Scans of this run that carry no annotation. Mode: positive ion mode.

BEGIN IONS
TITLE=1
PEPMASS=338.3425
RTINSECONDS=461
83.0872 136
85.1016 144
109.1023 71
135.1196 103
149.1316 87
151.1571 71
195.1806 76
198.1701 60
216.8929 65
240.2405 62
247.2433 71
268.2988 68
268.3217 73
303.3075 106
321.3094 106
326.8740 65
336.3007 92
338.3415 999
END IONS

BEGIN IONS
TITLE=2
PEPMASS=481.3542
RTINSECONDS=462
87.0433 37
113.1341 32
114.0659 40
121.1016 36
129.0554 42
146.1090 32
240.1487 28
281.1635 25
283.1714 29
288.1190 29
314.2117 33
316.2176 25
322.2555 28
346.3332 30
463.3525 42
468.2015 64
478.3380 28
481.3510 999
END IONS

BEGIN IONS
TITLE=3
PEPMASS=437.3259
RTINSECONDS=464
98.9850 959
109.1038 122
116.9922 153
133.0845 143
169.0247 63
174.0648 68
193.1596 85
217.1931 66
235.1699 80
235.2054 59
249.1345 103
325.2837 75
333.3223 59
420.3672 92
421.3089 73
427.7638 78
435.2998 61
437.3219 999
END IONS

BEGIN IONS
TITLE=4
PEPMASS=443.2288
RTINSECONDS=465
81.0336 52
109.0266 162
109.1003 36
116.9142 36
127.0373 52
138.1401 37
149.0978 59
163.1455 62
165.0931 43
197.0817 999
198.0845 181
267.1244 509
268.1232 84
314.2625 39
325.2845 39
427.3520 75
441.3646 97
443.2255 48
END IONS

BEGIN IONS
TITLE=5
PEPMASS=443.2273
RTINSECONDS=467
109.0295 289
110.0353 37
123.1195 42
127.0428 45
149.1367 29
151.0768 32
165.0950 91
197.0829 999
198.0855 211
199.0913 39
266.8162 32
267.0554 31
267.1242 875
268.1237 60
409.3508 34
423.3257 30
441.3567 89
443.2276 34
END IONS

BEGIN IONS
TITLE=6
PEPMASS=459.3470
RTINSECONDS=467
109.1036 118
121.1029 155
133.1084 128
143.0844 152
163.1554 118
164.0757 172
165.0897 999
165.1633 219
166.0928 189
191.1083 125
205.1183 138
249.1967 122
352.0996 125
413.3329 375
414.3506 189
441.3389 469
457.2766 162
459.3434 672
END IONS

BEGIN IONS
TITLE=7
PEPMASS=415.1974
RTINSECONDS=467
109.0274 543
111.1184 94
125.1283 87
127.0382 275
149.1306 87
151.0740 308
169.0514 821
170.0585 100
172.1300 100
197.0808 999
197.1145 109
239.0945 377
240.0932 94
267.1247 582
268.1249 193
367.3009 97
395.3333 106
413.2923 139
END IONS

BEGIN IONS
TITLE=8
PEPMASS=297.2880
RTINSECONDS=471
124.1159 35
181.1607 41
189.1631 29
245.2234 30
256.2218 32
256.2650 999
257.2656 187
258.2625 48
258.2833 54
263.2434 44
264.1753 49
266.9926 32
279.2215 37
295.2761 48
END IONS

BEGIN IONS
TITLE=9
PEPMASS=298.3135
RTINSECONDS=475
83.0855 26
95.0856 25
224.2402 20
238.2669 28
256.2645 999
257.2673 250
258.2738 23
298.3094 599
END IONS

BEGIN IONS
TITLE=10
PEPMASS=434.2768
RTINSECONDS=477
98.9857 999
116.9939 169
120.0101 70
122.0097 41
122.0261 55
150.9905 85
152.0707 41
154.1304 37
168.0153 214
181.1018 40
191.1099 72
196.0625 33
299.1170 36
386.2672 136
415.8105 37
419.3743 45
432.3579 45
434.2758 45
END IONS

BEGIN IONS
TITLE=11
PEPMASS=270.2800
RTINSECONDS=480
99.1160 30
100.0740 24
111.1159 21
131.0666 46
185.1368 27
196.2072 27
251.2387 27
270.2779 999
END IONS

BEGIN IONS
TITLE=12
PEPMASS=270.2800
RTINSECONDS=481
85.1033 51
97.0992 34
125.1356 28
215.1832 31
233.1894 38
270.2788 999
END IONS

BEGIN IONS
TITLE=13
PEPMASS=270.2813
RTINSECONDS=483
83.0888 33
84.0824 47
99.0981 38
138.0995 31
140.1396 47
143.0868 76
168.1778 48
214.1671 47
241.1977 42
243.9673 28
255.0955 40
270.2798 999
END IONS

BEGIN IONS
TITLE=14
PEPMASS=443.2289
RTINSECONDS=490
81.0334 46
109.0308 262
127.0373 65
165.0899 118
167.0562 59
175.1113 44
197.0818 999
198.0845 31
205.1179 36
225.0394 51
267.1248 525
268.1265 33
341.0156 39
343.0063 55
359.0310 76
427.3576 51
440.3430 76
441.3719 32
END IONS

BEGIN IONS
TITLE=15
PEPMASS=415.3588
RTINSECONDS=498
81.0685 100
97.1017 187
123.1198 96
131.0839 93
145.1032 112
146.0723 106
147.1213 90
149.1333 137
155.0848 87
161.1006 121
167.9940 100
171.1167 146
175.1103 90
191.2185 96
204.1446 152
263.2701 109
370.3037 90
415.3568 999
END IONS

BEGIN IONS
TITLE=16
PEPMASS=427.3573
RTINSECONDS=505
83.0870 85
84.0880 76
95.0860 84
128.0638 72
149.1312 75
159.1218 49
165.0922 58
167.0607 62
171.1206 46
175.1120 49
189.0910 45
213.1536 39
269.2266 45
409.2678 39
411.3828 43
424.4055 49
425.3420 53
427.3562 999
END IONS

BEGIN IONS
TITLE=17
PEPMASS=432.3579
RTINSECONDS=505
98.9857 944
116.9913 88
135.0792 133
151.0752 131
152.0841 146
163.1127 111
164.0834 411
176.0853 113
189.0930 90
190.0964 85
191.1078 999
192.1105 146
217.1216 178
334.0409 96
399.3282 92
414.3404 131
430.3667 122
432.3588 561
END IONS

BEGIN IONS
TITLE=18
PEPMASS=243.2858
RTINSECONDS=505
85.1017 485
86.1054 96
121.1001 93
226.1849 51
241.0027 125
243.2886 999
END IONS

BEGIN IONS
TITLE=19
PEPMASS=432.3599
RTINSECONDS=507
98.9857 325
109.1004 31
121.0653 30
135.0776 37
151.0756 102
152.0846 89
164.0851 235
165.0883 38
173.0976 32
189.0904 87
191.1070 999
192.1108 102
194.9951 25
203.1082 60
414.3465 98
415.3551 35
430.3803 23
432.3621 665
END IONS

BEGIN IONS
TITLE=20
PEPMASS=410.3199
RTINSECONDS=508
81.0723 95
98.9833 136
99.9232 60
109.1000 105
123.1199 62
135.1156 66
150.0675 70
151.0762 745
152.0836 60
189.0909 150
191.1058 194
203.1794 85
206.1329 89
273.1329 63
284.1825 59
391.3498 59
408.3230 162
410.3196 999
END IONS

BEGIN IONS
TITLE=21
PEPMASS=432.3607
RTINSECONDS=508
98.9851 999
116.9969 38
125.0195 42
135.0811 65
150.0683 52
152.0835 88
164.0853 186
165.0956 74
173.0954 52
189.0916 88
191.1084 375
192.1087 164
203.1056 42
332.3528 48
414.3572 60
430.3171 106
430.3840 59
432.3623 511
END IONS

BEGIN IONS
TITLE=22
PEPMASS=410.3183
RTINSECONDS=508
81.0715 59
95.0876 52
109.1034 63
121.1004 66
135.1151 59
150.0671 87
151.0762 754
152.0789 106
163.0756 50
175.0767 44
189.0923 159
191.1062 198
203.1069 54
203.1806 47
205.1231 62
206.1326 52
217.1954 39
410.3180 999
END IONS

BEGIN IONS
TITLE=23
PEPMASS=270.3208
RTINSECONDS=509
85.1007 599
118.0869 699
216.1157 999
230.2366 799
254.0701 932
END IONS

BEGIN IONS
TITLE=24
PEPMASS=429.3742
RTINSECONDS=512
83.0833 32
109.0994 35
121.1031 24
145.0994 50
149.1340 34
165.0938 91
167.0736 34
191.0983 28
199.1448 24
203.1468 25
225.1630 50
229.1599 32
378.6922 23
393.3450 39
411.3587 137
412.3724 32
427.3059 187
429.3723 999
END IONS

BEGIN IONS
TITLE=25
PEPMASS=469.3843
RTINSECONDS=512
106.0921 85
131.0758 82
133.0844 74
198.1941 77
229.0542 66
230.2504 82
297.2708 107
300.0704 74
311.1786 74
352.1484 71
361.2165 90
401.0463 79
433.3323 66
466.5311 233
466.7635 82
467.3360 96
467.3922 104
469.3867 999
END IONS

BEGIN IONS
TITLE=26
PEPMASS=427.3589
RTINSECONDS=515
81.0718 52
83.0865 76
95.0858 60
109.0985 150
121.1040 87
123.1174 132
135.1175 90
137.0616 58
162.1470 67
177.1644 56
207.2187 86
217.1127 56
275.2682 69
331.2891 56
343.2681 55
412.3654 100
425.3401 91
427.3561 999
END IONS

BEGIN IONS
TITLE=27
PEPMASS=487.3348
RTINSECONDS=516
99.0584 93
116.0581 68
152.0617 73
153.0013 68
236.0962 99
263.0829 327
264.0864 76
313.2780 133
319.1502 215
375.2052 999
376.2164 144
407.3824 76
426.1026 73
430.5093 73
431.2657 243
468.4477 87
485.3737 124
487.3411 807
END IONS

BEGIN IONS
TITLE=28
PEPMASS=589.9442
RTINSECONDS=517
87.0460 238
115.1139 628
117.0906 863
137.1268 195
173.1262 245
173.1545 291
175.1321 854
176.1382 182
231.1624 284
233.1724 255
279.2360 318
285.2826 192
310.3310 179
334.2407 999
349.2702 172
352.2527 906
353.2577 288
572.4808 212
END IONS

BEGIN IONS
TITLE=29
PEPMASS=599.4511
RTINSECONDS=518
87.0451 40
99.0825 40
115.1117 140
117.0931 46
173.1530 89
175.1350 65
185.1347 81
195.1190 38
214.1568 85
215.1550 38
231.1967 73
233.1772 66
261.2217 48
279.2332 95
322.2764 87
584.4991 62
597.4502 111
599.4485 999
END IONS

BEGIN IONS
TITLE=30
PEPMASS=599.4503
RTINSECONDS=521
81.0317 178
101.0951 68
115.1128 157
117.0910 118
133.0893 36
149.1055 26
159.1365 30
173.1545 104
175.1326 70
185.1354 65
214.1549 242
243.1763 71
279.2313 32
427.2991 42
487.3097 28
596.4120 39
597.4467 191
599.4489 999
END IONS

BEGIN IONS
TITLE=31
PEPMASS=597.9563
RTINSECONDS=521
87.0450 399
115.1117 999
117.0901 322
131.0900 155
173.1560 979
175.1337 273
185.1353 379
214.1591 340
231.1937 288
232.1966 149
289.2292 118
291.2128 142
319.2260 129
339.3260 250
371.2372 113
429.2730 165
577.4933 157
595.4700 162
END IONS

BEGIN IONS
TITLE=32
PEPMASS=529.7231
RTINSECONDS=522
115.0753 258
117.0907 999
146.1106 142
148.1258 91
175.1339 804
204.1503 207
230.0885 78
233.1769 144
234.1784 111
236.2394 89
274.1762 86
291.2176 106
293.1826 89
339.3306 215
396.1992 83
407.2971 99
490.4495 89
527.4252 167
END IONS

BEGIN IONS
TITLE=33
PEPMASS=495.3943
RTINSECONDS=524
98.9848 999
116.9957 160
133.0861 27
267.1724 261
268.1821 21
361.2889 29
435.3650 241
436.3631 65
457.3423 44
493.2223 25
493.5567 33
END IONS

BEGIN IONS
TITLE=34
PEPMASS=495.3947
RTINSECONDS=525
98.9850 999
116.9965 116
155.0103 22
173.0187 29
267.1712 152
435.3612 172
436.3678 30
457.3387 79
END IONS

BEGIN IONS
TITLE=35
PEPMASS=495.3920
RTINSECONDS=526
98.9849 999
116.9953 98
155.0080 22
156.9924 38
175.1474 26
267.1740 206
268.1761 68
285.1873 28
435.3660 191
436.3619 76
457.3449 36
493.3658 21
493.5570 23
END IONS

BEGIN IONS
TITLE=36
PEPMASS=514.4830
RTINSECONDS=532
84.0426 183
98.9843 999
109.1015 107
116.9951 186
176.9637 160
224.2404 332
254.2498 113
256.2628 284
335.9277 104
435.3554 267
436.3600 124
446.1953 104
478.4501 121
496.4670 813
497.4715 158
512.3842 107
512.4242 172
514.4792 512
END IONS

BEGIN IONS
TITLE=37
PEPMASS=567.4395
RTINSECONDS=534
81.0314 241
89.0605 197
98.9869 181
165.9102 149
231.0649 174
231.9755 117
282.2790 650
309.3308 165
310.3121 999
312.2539 415
326.2752 133
327.3383 124
399.2497 441
539.2885 143
552.5188 159
565.3978 152
565.5684 726
567.4417 755
END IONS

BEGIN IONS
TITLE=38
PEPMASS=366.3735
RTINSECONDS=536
83.0869 88
87.0330 95
111.1226 128
114.0916 95
144.0899 105
153.1297 95
197.1283 105
198.1883 98
239.1835 124
249.2749 121
253.2050 108
282.3299 111
307.2972 98
309.1071 115
318.1853 105
338.2951 111
364.3480 138
366.3701 999
END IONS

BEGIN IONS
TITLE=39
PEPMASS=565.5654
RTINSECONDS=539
117.0912 245
146.1118 109
175.1349 259
233.1779 110
281.2957 123
282.2340 74
282.2804 999
283.2738 95
299.2561 93
299.3040 124
310.2676 81
310.3109 964
311.3146 271
327.3369 120
496.3321 87
547.5074 74
562.3268 156
565.5653 777
END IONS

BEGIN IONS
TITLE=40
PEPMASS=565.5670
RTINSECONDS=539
87.0442 72
115.0749 94
117.0935 269
175.1348 237
204.1615 73
233.1770 52
281.2943 159
282.2808 999
283.2800 317
299.3062 221
309.3256 193
310.3108 979
311.3142 256
327.3400 261
328.3365 58
527.4787 54
562.3293 107
565.5658 788
END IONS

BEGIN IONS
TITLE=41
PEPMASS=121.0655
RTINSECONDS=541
93.0694 133
104.0617 104
121.0654 999
END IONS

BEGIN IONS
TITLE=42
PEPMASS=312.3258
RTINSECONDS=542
109.1003 86
121.1062 86
159.0794 103
170.0652 69
173.0991 93
186.1832 106
191.1776 69
201.1284 79
204.8807 66
207.1272 86
213.1482 83
255.0817 89
270.1600 132
270.2875 169
294.3148 89
296.3263 63
310.3086 149
312.3243 999
END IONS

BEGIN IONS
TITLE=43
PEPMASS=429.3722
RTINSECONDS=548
81.0704 36
98.9832 31
109.1007 31
149.0967 71
161.0961 24
163.1111 48
165.0936 381
165.1627 34
175.1087 34
177.0909 49
191.1069 23
205.1197 56
215.1419 28
219.1414 37
233.1567 26
373.3115 33
427.3062 187
429.3723 999
END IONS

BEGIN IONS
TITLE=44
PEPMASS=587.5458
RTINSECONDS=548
87.0411 48
101.0951 98
117.0907 122
124.0117 46
133.0632 50
157.1194 79
175.1336 161
326.2710 186
327.2787 70
334.2421 242
344.2801 94
347.2957 46
352.2560 210
433.3273 48
511.4423 51
558.0059 82
585.4711 79
587.5508 999
END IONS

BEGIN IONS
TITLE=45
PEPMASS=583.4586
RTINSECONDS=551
113.0652 65
121.0995 51
145.1004 60
146.1207 66
157.1241 50
175.1395 62
206.1394 50
279.2512 54
297.2579 83
321.2640 62
324.3210 51
422.3858 57
465.4716 59
561.3546 57
562.4929 71
581.3228 66
581.9009 93
583.4571 999
END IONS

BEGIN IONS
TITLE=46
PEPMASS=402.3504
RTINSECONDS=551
125.0675 15
136.0530 78
137.0605 235
138.0666 33
139.0747 45
150.0709 54
151.0781 15
153.1678 17
163.0827 35
177.0921 173
191.1061 23
303.1322 18
362.8349 19
384.3738 16
400.2843 24
400.3095 33
400.3560 30
402.3494 999
END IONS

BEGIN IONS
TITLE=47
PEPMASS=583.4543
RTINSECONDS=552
81.0693 51
87.0438 48
99.0814 64
117.0919 101
123.1159 40
155.1039 35
165.1210 37
175.1319 98
203.1418 34
255.1694 36
465.4682 39
558.0114 49
563.4753 45
581.2780 36
581.4174 56
581.5127 48
581.9185 57
583.4565 999
END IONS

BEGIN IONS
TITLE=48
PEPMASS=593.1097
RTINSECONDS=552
81.0336 268
117.0918 999
166.1297 154
175.1344 503
177.0548 181
186.1236 157
204.1582 268
233.1757 384
234.2245 152
291.2150 171
310.3126 374
311.3051 179
334.2474 257
335.2424 165
352.2568 325
590.0598 160
590.4196 162
590.4736 190
END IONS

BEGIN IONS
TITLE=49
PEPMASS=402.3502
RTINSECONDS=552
105.0732 30
123.0810 52
136.0222 59
137.0623 150
138.0656 29
149.0724 38
150.0668 128
163.0713 37
175.0739 38
177.0899 261
178.0941 48
181.1949 37
197.0781 34
300.1754 29
322.0224 42
351.2381 30
400.3732 71
402.3515 999
END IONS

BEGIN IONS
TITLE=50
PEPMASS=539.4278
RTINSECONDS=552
87.0449 123
250.2535 90
252.2796 96
256.2614 101
268.2676 194
271.2744 74
281.2980 118
282.2835 282
283.2875 58
285.1808 58
286.2711 136
297.2908 58
300.2833 74
435.3098 66
522.4875 186
537.2527 96
537.5327 272
539.4268 999
END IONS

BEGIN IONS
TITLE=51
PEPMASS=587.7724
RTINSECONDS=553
87.0416 162
97.0660 138
99.0799 251
101.0961 200
117.0926 999
137.1062 108
146.1115 111
166.1258 127
175.1342 613
177.0529 116
233.1805 319
292.2208 138
293.0890 108
334.2408 162
352.2562 143
465.3407 143
584.4517 140
585.4479 181
END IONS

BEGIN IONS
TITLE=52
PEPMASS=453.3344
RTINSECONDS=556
81.0668 76
87.0465 90
93.0277 111
97.1080 84
98.9845 593
109.9098 74
187.0382 672
188.0403 145
189.0013 69
205.0495 229
226.2170 63
267.1678 105
323.6908 76
391.2034 63
435.3308 79
435.3619 171
451.2043 119
453.3354 999
END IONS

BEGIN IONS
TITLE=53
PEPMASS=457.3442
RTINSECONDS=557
117.0825 26
147.1261 41
161.0937 30
163.1463 31
172.1248 34
173.0249 30
187.0367 35
189.0257 39
200.1307 44
273.0782 34
333.3344 35
427.2945 34
442.3339 29
448.8999 41
454.3305 71
454.3873 34
455.2080 30
457.3466 999
END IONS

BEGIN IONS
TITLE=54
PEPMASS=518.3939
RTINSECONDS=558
84.0449 999
85.0516 49
87.0539 44
98.9856 652
111.1173 41
116.9946 76
145.1058 38
177.1612 43
283.2285 38
289.2901 41
403.1140 54
415.3344 43
435.3687 116
445.7726 38
495.8398 44
501.4660 65
515.3538 384
516.3587 92
END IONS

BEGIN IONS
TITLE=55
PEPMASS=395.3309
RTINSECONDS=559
79.0507 46
83.0877 52
97.1032 59
99.1161 52
115.0748 67
131.0331 50
133.1014 69
137.1311 67
141.1653 42
143.0774 52
193.1921 46
199.1300 55
239.1801 50
337.1875 52
377.1985 48
392.9960 50
393.2039 75
395.3333 999
END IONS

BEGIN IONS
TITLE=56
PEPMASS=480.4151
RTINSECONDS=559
87.0448 81
98.9853 999
100.9877 51
116.9939 117
133.0864 40
167.0672 30
168.0744 32
169.1041 39
175.0764 30
230.8478 45
267.1727 78
268.1777 77
392.9536 32
398.3358 34
432.3473 55
435.3555 82
436.3605 132
478.3578 37
END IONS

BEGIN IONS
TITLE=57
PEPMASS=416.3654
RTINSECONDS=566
122.0720 16
123.0807 35
135.0822 19
137.0594 17
150.0684 158
151.0759 764
152.0815 160
159.0827 21
165.0917 24
176.0874 21
177.0924 65
191.1087 238
192.1108 34
205.1253 33
414.3791 17
416.3659 999
END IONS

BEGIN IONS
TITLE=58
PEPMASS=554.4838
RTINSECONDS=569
124.0866 217
219.2157 252
237.2185 234
254.2858 185
266.2824 294
268.2624 330
282.2806 999
283.2829 183
284.2947 632
312.2533 659
313.2621 150
330.2661 269
331.2684 160
520.5117 205
536.5063 326
537.5071 160
538.5172 619
539.5293 296
END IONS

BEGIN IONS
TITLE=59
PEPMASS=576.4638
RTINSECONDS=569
97.1030 51
161.1377 62
189.1143 79
227.1834 64
277.2157 80
290.2291 66
299.2711 71
317.1781 95
319.2827 60
334.2461 79
457.4084 53
556.5014 60
562.5005 60
573.3757 86
573.4274 77
574.3926 106
574.4868 159
576.4588 999
END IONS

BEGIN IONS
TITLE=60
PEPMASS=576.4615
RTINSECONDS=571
129.0917 28
141.1003 27
198.1480 29
201.1716 29
211.1376 28
215.1128 28
334.2325 66
447.8419 44
493.3059 27
501.3951 28
517.4268 107
529.5112 36
570.2340 29
573.3621 77
573.4115 53
573.9427 29
574.3777 77
576.4581 999
END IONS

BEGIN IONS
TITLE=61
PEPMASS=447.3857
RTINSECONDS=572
133.0697 57
135.0810 158
139.0774 86
151.0752 58
163.0760 58
165.0906 346
173.1282 58
189.0559 74
264.1884 65
289.2830 86
399.2349 63
427.3656 81
429.3718 493
430.3743 131
445.2450 695
445.3232 57
445.3595 87
447.3823 999
END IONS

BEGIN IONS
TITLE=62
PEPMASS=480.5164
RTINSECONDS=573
98.9848 470
132.1093 68
138.9924 59
189.0765 42
201.1597 51
228.2316 42
256.2645 72
267.1577 59
268.1931 63
298.1950 53
299.1824 44
299.2680 49
311.1317 178
435.3825 76
436.3662 38
437.3703 93
477.4215 47
480.5124 999
END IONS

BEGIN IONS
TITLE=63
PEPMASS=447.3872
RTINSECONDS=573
98.9840 233
109.1039 75
135.0780 143
139.0805 117
163.0793 288
163.1178 77
165.0903 453
167.0685 143
213.1272 77
238.9299 81
267.1797 108
387.2006 73
399.2381 141
428.3674 81
429.3760 312
445.2413 999
445.3116 90
447.3808 319
END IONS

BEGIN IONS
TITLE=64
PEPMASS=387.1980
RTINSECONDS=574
83.0217 55
97.0669 43
151.1107 40
185.1347 40
242.2007 40
275.2795 33
285.1686 73
339.3456 71
341.1937 109
342.2174 43
354.2912 54
371.2119 41
371.3217 40
385.1771 35
385.2559 200
385.2915 97
385.3496 128
387.1997 999
END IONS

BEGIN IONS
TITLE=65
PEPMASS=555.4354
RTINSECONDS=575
76.0408 90
87.0467 99
124.0867 269
137.1349 103
219.2155 94
237.2297 117
282.2807 724
283.2803 202
300.2923 260
301.2942 157
309.2607 94
312.2548 401
313.2607 218
326.2744 128
330.2604 183
536.4971 199
537.4991 153
555.4370 999
END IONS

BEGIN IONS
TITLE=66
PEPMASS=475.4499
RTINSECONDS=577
98.9842 999
145.0529 60
165.0966 50
215.1816 57
245.2280 55
267.1750 163
270.3323 58
273.1304 44
299.2621 53
392.3143 42
397.3409 42
400.7829 69
431.3554 65
435.3619 235
472.3324 85
473.3167 108
473.3852 48
475.4502 177
END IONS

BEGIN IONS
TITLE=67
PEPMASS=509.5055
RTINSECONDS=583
126.0708 72
176.9661 80
253.2686 182
254.2503 612
255.2521 240
256.2634 94
271.2761 258
281.2937 244
282.2784 637
283.2836 209
295.0828 78
299.3073 184
300.3157 90
492.5180 74
504.2853 72
507.2941 88
507.3392 72
509.5036 999
END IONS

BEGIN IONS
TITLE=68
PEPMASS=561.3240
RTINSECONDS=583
77.9773 77
88.0461 65
254.2864 53
367.3351 77
457.2717 77
515.3124 148
515.3607 51
515.5287 55
516.3274 125
517.3187 79
542.4871 73
544.5291 57
547.5261 69
558.4046 95
558.5459 65
559.3807 999
559.5305 103
561.3270 997
END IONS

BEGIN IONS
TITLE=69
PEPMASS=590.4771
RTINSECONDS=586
109.1007 52
139.0713 38
147.1163 37
170.1070 36
273.1850 50
308.2716 45
321.0152 37
348.2537 107
388.3240 38
474.3365 48
531.3813 29
587.4272 50
587.4975 60
587.5466 130
588.3821 33
588.5156 47
588.5568 176
590.4743 999
END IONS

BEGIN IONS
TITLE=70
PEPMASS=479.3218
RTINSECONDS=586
85.0986 89
87.0467 138
97.1011 83
98.9858 999
116.9942 57
151.1473 60
226.0461 60
267.1724 107
311.0983 81
311.1378 115
322.2316 60
413.3358 91
429.8551 65
431.3556 120
432.3200 60
435.3680 177
436.3735 63
479.3262 811
END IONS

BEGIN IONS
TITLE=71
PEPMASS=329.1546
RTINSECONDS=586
93.0711 75
203.1087 70
221.2232 68
225.1134 57
243.1378 81
283.1518 151
327.2115 68
327.2377 88
327.3703 49
329.1587 999
END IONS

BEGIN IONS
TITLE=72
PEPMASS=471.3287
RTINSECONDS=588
83.0532 29
97.1051 51
153.1705 63
155.0163 34
227.1988 59
236.0512 29
264.2151 29
268.1492 54
309.2552 37
311.1641 29
314.2854 32
361.1651 58
401.0880 27
468.3365 27
469.3253 32
471.3277 999
END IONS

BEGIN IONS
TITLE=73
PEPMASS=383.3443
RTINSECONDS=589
117.0894 59
145.0900 82
150.1338 56
151.1485 56
171.1256 62
176.1342 62
186.1164 126
187.1224 359
200.1393 53
203.1396 88
203.1856 109
240.2305 91
271.2502 82
338.3409 147
355.3287 65
381.1839 76
381.2115 65
383.3471 999
END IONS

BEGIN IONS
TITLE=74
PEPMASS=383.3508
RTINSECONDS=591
108.0900 85
138.0574 85
149.1127 67
175.1549 93
187.1225 577
199.1203 83
201.1596 75
203.1279 67
203.1749 75
213.1378 85
215.1827 80
217.2022 72
257.2271 85
324.3211 125
338.3387 142
369.3133 83
381.3331 123
383.3468 999
END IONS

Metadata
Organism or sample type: Homo sapiens
Acquired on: maXis impact HD
Material: stool (fecal swab)
Extract: 90% ethanol-water
Method: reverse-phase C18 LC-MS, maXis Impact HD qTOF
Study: American Gut Phase 1 - Metabolomics
